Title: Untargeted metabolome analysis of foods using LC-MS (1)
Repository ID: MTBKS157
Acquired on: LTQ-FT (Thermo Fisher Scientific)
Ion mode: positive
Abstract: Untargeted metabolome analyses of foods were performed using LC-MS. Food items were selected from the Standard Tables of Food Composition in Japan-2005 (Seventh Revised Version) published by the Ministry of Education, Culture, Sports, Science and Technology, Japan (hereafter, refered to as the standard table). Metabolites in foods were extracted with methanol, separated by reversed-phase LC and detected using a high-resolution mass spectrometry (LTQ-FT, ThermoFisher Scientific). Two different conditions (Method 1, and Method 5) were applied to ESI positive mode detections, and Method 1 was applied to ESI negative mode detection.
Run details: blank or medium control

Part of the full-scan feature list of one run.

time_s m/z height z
6065 707.361 4.5e3 1
6065 721.374 4.3e3 -
6065 552.427 3.6e3 -
6065 360.275 3.3e3 -
6065 424.948 3.0e3 -
6065 490.268 2.9e3 -
6066 479.315 4.5e3 -
6066 717.534 3.8e3 -
6066 616.844 2.9e3 -
6068 394.577 5.6e3 -
6068 422.294 4.8e3 -
6068 267.268 4.4e3 -
6069 685.526 5.2e3 -
6069 738.574 3.3e3 -
6069 731.572 3.3e3 -
6069 521.466 2.9e3 -
6073 920.654 4.4e3 -
6073 502.182 2.8e3 -
6073 441.271 2.8e3 -
6074 341.251 4.7e3 -
6074 417.296 3.9e3 -
6074 263.237 2.6e3 -
6076 281.247 3.2e3 -
6076 490.268 2.7e3 -
6078 527.435 3.3e3 -
6078 667.515 3.2e3 -
6079 1380.981 5.8e3 -
6079 394.586 5.5e3 -
6079 283.263 5.4e3 -
6079 920.675 4.7e3 -
6079 1104.800 4.4e3 -
6079 613.812 4.1e3 -
6079 502.200 4.0e3 -
6079 424.948 3.3e3 -
6083 422.257 4.1e3 -
6083 634.453 2.8e3 -
6084 431.275 3.5e3 -
6084 687.544 2.7e3 -
6087 283.263 5.4e3 -
6087 394.577 5.0e3 -
6087 378.249 4.3e3 -
6087 431.275 3.0e3 -
6087 368.267 3.0e3 -
6089 249.206 5.2e3 -
6089 706.584 4.0e3 -
6089 253.086 2.9e3 -
6091 552.384 5.6e3 -
6091 690.465 4.5e3 -
6091 394.565 3.6e3 -
6091 424.912 3.1e3 -
6091 460.324 2.9e3 -
6092 920.638 4.9e3 -
6092 1109.855 3.1e3 -
6094 479.315 4.5e3 -
6094 394.581 4.2e3 -
6094 424.254 2.7e3 -
6095 438.379 5.9e3 1
6097 424.932 5.8e3 -
6097 452.395 4.6e3 -
6097 396.259 4.5e3 -
6097 1109.870 2.9e3 -
6099 604.405 3.8e3 -
6099 460.339 3.8e3 -
6099 281.248 3.6e3 -
6099 642.576 3.3e3 -
6100 654.575 4.2e3 -
6100 920.687 3.7e3 -
6100 618.421 3.5e3 -
6100 377.326 2.8e3 -
6102 604.406 5.7e3 -
6102 249.206 5.3e3 -
6102 436.273 3.4e3 -
6102 266.233 3.1e3 -
6102 643.519 2.8e3 -
6104 552.403 5.9e3 -
6104 424.926 5.2e3 -
6104 540.447 4.0e3 -
6105 343.266 4.1e3 -
6105 688.573 2.9e3 -
6107 424.952 6.1e3 -
6107 394.599 5.9e3 -
6107 198.185 4.9e3 -
6107 460.361 4.8e3 -
6107 489.333 3.1e3 -
6107 475.317 2.8e3 -
6107 656.401 2.7e3 -
6107 672.550 2.7e3 -
6108 297.242 6.4e3 -
6108 378.249 4.5e3 -
6108 436.306 3.4e3 -
6108 744.583 3.1e3 -
6108 700.428 3.0e3 -
6110 479.315 4.2e3 -
6110 417.296 3.8e3 -
6110 253.086 3.0e3 -
6110 399.286 3.0e3 -
6110 655.552 2.9e3 -
6110 408.368 2.9e3 -
6110 770.563 2.6e3 -
6112 422.257 4.4e3 -
